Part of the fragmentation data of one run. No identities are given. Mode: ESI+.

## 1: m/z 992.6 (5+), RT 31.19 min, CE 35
700.3 = 31 | 764.5 = 66 | 821.0 = 40 | 934.7 = 46 | 944.7 = 54 | 948.9 = 38 | 949.5 = 37 | 1048.2 = 94 | 1064.4 = 37 | 1065.1 = 30 | 1104.5 = 61 | 1105.1 = 100 | 1107.1 = 67 | 1188.5 = 36 | 1207.4 = 39 | 1236.2 = 41 | 1273.8 = 72 | 1376.4 = 49

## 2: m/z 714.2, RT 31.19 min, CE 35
260.1 = 4 | 328.1 = 4 | 331.0 = 3 | 346.1 = 4 | 353.0 = 8 | 361.1 = 100 | 362.1 = 24

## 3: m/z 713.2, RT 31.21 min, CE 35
260.1 = 4 | 328.1 = 4 | 331.1 = 3 | 346.1 = 4 | 353.1 = 7 | 361.1 = 100

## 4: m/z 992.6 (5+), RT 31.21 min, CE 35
700.5 = 36 | 755.7 = 20 | 764.5 = 42 | 820.9 = 32 | 892.5 = 19 | 918.0 = 25 | 934.4 = 20 | 944.5 = 20 | 949.1 = 53 | 1048.0 = 46 | 1048.7 = 46 | 1104.7 = 100 | 1107.1 = 40 | 1188.2 = 19 | 1207.2 = 28 | 1236.2 = 36 | 1273.8 = 40 | 1376.5 = 44

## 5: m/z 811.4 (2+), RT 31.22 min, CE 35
665.8 = 19 | 666.6 = 21 | 679.8 = 61 | 680.5 = 62 | 722.6 = 31 | 727.6 = 10 | 736.2 = 73 | 736.9 = 100 | 787.8 = 12 | 788.5 = 14 | 793.1 = 9 | 794.0 = 8 | 1065.3 = 13 | 1066.3 = 9 | 1164.4 = 27 | 1165.4 = 20 | 1221.5 = 17 | 1222.5 = 12

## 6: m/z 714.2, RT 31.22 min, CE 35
260.1 = 4 | 328.1 = 4 | 331.1 = 3 | 346.2 = 4 | 353.0 = 9 | 361.1 = 100 | 362.2 = 17

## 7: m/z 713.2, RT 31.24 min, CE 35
260.2 = 5 | 328.0 = 5 | 331.2 = 3 | 346.1 = 4 | 353.0 = 7 | 361.1 = 100

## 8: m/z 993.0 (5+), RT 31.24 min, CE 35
700.6 = 60 | 764.5 = 81 | 821.1 = 63 | 911.7 = 46 | 918.0 = 35 | 934.6 = 73 | 945.0 = 51 | 949.2 = 56 | 1048.2 = 87 | 1064.5 = 46 | 1104.5 = 100 | 1105.3 = 95 | 1107.1 = 97 | 1144.7 = 37 | 1207.1 = 40 | 1235.6 = 47 | 1273.8 = 89 | 1376.3 = 65

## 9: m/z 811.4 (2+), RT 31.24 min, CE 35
666.1 = 20 | 667.0 = 6 | 680.0 = 64 | 681.0 = 11 | 722.7 = 17 | 723.6 = 4 | 728.1 = 6 | 736.6 = 100 | 737.4 = 13 | 787.8 = 10 | 788.5 = 8 | 793.3 = 10 | 1065.4 = 8 | 1066.4 = 6 | 1164.4 = 20 | 1165.5 = 13 | 1221.4 = 11 | 1222.5 = 8

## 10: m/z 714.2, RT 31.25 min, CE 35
260.0 = 5 | 328.1 = 4 | 331.1 = 4 | 346.1 = 5 | 353.0 = 8 | 361.1 = 100 | 362.1 = 29

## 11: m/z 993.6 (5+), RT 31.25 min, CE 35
700.6 = 45 | 764.4 = 34 | 765.0 = 26 | 821.0 = 37 | 934.6 = 37 | 944.7 = 47 | 949.1 = 36 | 949.7 = 25 | 1047.9 = 35 | 1048.5 = 50 | 1064.8 = 33 | 1104.7 = 100 | 1105.7 = 37 | 1107.1 = 66 | 1188.7 = 23 | 1235.9 = 34 | 1274.0 = 55 | 1376.7 = 35

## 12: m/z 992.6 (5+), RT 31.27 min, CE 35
700.5 = 37 | 755.7 = 18 | 764.5 = 40 | 820.9 = 26 | 918.0 = 19 | 934.6 = 22 | 944.7 = 40 | 949.2 = 32 | 1048.2 = 59 | 1064.7 = 28 | 1104.8 = 100 | 1105.7 = 19 | 1107.2 = 66 | 1144.9 = 18 | 1188.8 = 20 | 1235.8 = 29 | 1273.9 = 40 | 1376.5 = 48

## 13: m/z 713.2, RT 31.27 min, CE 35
260.1 = 4 | 328.0 = 5 | 331.1 = 3 | 346.0 = 4 | 353.1 = 7 | 361.1 = 100

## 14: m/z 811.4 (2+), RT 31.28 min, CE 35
666.1 = 31 | 680.1 = 89 | 681.0 = 15 | 722.3 = 8 | 723.1 = 15 | 736.3 = 54 | 737.0 = 100 | 787.8 = 12 | 788.6 = 14 | 793.2 = 10 | 994.4 = 7 | 1065.4 = 12 | 1066.4 = 10 | 1164.5 = 24 | 1165.5 = 20 | 1166.4 = 8 | 1221.4 = 12 | 1222.5 = 9

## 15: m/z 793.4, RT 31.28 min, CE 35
233.2 = 14 | 295.3 = 16 | 299.1 = 15 | 305.3 = 21 | 307.3 = 79 | 313.4 = 17 | 323.2 = 35 | 335.2 = 19 | 341.2 = 26 | 347.2 = 13 | 349.3 = 32 | 359.3 = 22 | 391.3 = 30 | 403.2 = 21 | 415.3 = 100 | 433.2 = 71 | 451.2 = 87 | 469.2 = 85

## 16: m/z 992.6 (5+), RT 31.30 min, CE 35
700.4 = 28 | 736.9 = 21 | 764.5 = 36 | 821.0 = 27 | 911.9 = 17 | 934.5 = 28 | 944.7 = 42 | 949.1 = 33 | 1048.2 = 63 | 1065.0 = 17 | 1104.7 = 100 | 1107.0 = 32 | 1114.2 = 18 | 1188.7 = 20 | 1235.5 = 20 | 1273.8 = 48 | 1376.2 = 32 | 1376.9 = 22

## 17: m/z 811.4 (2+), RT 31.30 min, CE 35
665.8 = 10 | 666.5 = 13 | 680.0 = 77 | 680.9 = 13 | 722.7 = 15 | 736.5 = 100 | 737.4 = 25 | 787.8 = 6 | 788.4 = 8 | 793.2 = 7 | 794.0 = 6 | 1065.4 = 10 | 1066.3 = 6 | 1164.5 = 23 | 1165.5 = 15 | 1166.4 = 5 | 1221.5 = 11 | 1222.5 = 9

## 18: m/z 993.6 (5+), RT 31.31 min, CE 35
700.4 = 37 | 764.6 = 60 | 821.1 = 28 | 934.7 = 28 | 944.9 = 50 | 949.2 = 41 | 1047.9 = 43 | 1048.7 = 47 | 1065.2 = 32 | 1104.8 = 100 | 1105.7 = 42 | 1107.3 = 53 | 1188.7 = 35 | 1235.8 = 30 | 1236.7 = 27 | 1273.9 = 40 | 1274.7 = 22 | 1376.5 = 43

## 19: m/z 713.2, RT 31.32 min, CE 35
260.2 = 4 | 328.1 = 4 | 331.1 = 4 | 346.1 = 3 | 353.1 = 7 | 361.2 = 100

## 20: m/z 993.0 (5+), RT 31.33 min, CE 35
700.5 = 42 | 764.3 = 32 | 765.0 = 17 | 821.0 = 45 | 830.4 = 18 | 935.0 = 22 | 944.2 = 19 | 948.9 = 19 | 949.6 = 26 | 1048.2 = 65 | 1064.7 = 32 | 1104.7 = 100 | 1107.1 = 37 | 1207.2 = 22 | 1235.5 = 19 | 1236.2 = 22 | 1273.8 = 41 | 1376.4 = 42

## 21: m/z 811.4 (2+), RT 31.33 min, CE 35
665.8 = 15 | 666.5 = 14 | 679.7 = 34 | 680.4 = 39 | 722.6 = 19 | 727.7 = 7 | 736.6 = 100 | 737.5 = 22 | 787.8 = 8 | 788.5 = 9 | 793.1 = 10 | 793.9 = 6 | 1065.4 = 9 | 1066.4 = 7 | 1164.5 = 19 | 1165.5 = 15 | 1221.5 = 10 | 1222.5 = 9

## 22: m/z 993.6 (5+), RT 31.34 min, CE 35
700.6 = 46 | 756.0 = 24 | 764.3 = 34 | 765.1 = 28 | 944.6 = 33 | 949.1 = 35 | 1048.2 = 71 | 1049.2 = 29 | 1064.7 = 44 | 1104.7 = 100 | 1105.7 = 33 | 1107.5 = 52 | 1188.8 = 31 | 1207.2 = 24 | 1235.8 = 31 | 1236.7 = 26 | 1273.9 = 41 | 1376.4 = 32

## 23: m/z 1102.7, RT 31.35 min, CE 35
339.1 = 7 | 485.2 = 16 | 486.2 = 22 | 487.3 = 8 | 607.3 = 9 | 608.3 = 8 | 632.4 = 4 | 647.2 = 18 | 648.3 = 21 | 665.3 = 76 | 666.2 = 100 | 892.3 = 7 | 893.3 = 8 | 971.4 = 6 | 989.5 = 5 | 1043.8 = 6 | 1044.4 = 26 | 1084.6 = 35

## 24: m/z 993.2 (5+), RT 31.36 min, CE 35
700.6 = 55 | 764.5 = 68 | 821.0 = 42 | 934.6 = 46 | 944.9 = 55 | 949.1 = 57 | 1048.1 = 68 | 1048.8 = 51 | 1064.7 = 52 | 1104.5 = 100 | 1105.3 = 74 | 1107.0 = 52 | 1144.8 = 35 | 1188.7 = 40 | 1235.8 = 62 | 1273.5 = 37 | 1274.3 = 56 | 1376.4 = 44

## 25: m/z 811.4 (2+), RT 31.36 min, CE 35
666.1 = 23 | 666.9 = 6 | 680.1 = 68 | 681.0 = 13 | 722.7 = 20 | 723.6 = 5 | 727.7 = 7 | 736.6 = 100 | 737.4 = 19 | 788.1 = 12 | 788.9 = 5 | 793.6 = 9 | 1065.3 = 7 | 1066.4 = 7 | 1164.6 = 16 | 1165.6 = 16 | 1221.4 = 8 | 1222.5 = 10

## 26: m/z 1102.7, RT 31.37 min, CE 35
339.1 = 11 | 485.3 = 15 | 486.2 = 27 | 487.1 = 8 | 505.3 = 7 | 607.2 = 11 | 608.2 = 11 | 647.3 = 22 | 648.3 = 26 | 665.2 = 98 | 666.2 = 100 | 835.4 = 5 | 892.5 = 9 | 893.5 = 7 | 971.4 = 6 | 1044.3 = 27 | 1083.9 = 8 | 1084.6 = 45

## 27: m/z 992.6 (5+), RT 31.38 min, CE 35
700.4 = 55 | 764.3 = 39 | 820.8 = 43 | 849.7 = 32 | 892.5 = 33 | 911.3 = 30 | 934.3 = 36 | 944.5 = 30 | 949.0 = 53 | 1048.0 = 100 | 1064.4 = 34 | 1104.5 = 71 | 1106.9 = 38 | 1188.6 = 38 | 1207.0 = 32 | 1235.6 = 42 | 1273.7 = 54 | 1376.2 = 75

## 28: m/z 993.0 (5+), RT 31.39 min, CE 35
700.6 = 45 | 764.3 = 43 | 821.1 = 42 | 918.0 = 22 | 935.0 = 21 | 944.7 = 61 | 949.1 = 38 | 1048.2 = 73 | 1049.1 = 21 | 1064.6 = 44 | 1104.7 = 100 | 1107.1 = 62 | 1144.8 = 33 | 1188.8 = 34 | 1207.2 = 21 | 1235.8 = 37 | 1273.9 = 57 | 1376.3 = 57

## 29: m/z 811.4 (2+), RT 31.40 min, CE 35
665.8 = 15 | 666.6 = 14 | 680.0 = 64 | 680.9 = 13 | 722.3 = 9 | 723.0 = 12 | 727.6 = 6 | 736.5 = 100 | 737.4 = 13 | 787.8 = 9 | 788.5 = 12 | 793.2 = 8 | 1065.3 = 11 | 1066.4 = 7 | 1164.4 = 22 | 1165.4 = 13 | 1221.5 = 13 | 1222.5 = 7

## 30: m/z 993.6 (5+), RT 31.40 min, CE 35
700.5 = 44 | 756.0 = 24 | 764.5 = 39 | 821.5 = 26 | 918.1 = 27 | 934.7 = 26 | 944.7 = 34 | 949.2 = 43 | 1048.2 = 60 | 1064.7 = 27 | 1104.8 = 100 | 1105.6 = 55 | 1107.4 = 40 | 1189.0 = 29 | 1207.2 = 27 | 1273.8 = 50 | 1376.5 = 47 | 1377.3 = 26

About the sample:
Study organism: Spinacia oleracea
MS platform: LTQ-FT (Thermo Fisher Scientific)
This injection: cultivar: Wasesaradaakari; tissue: leaf; treatment: UV cut film
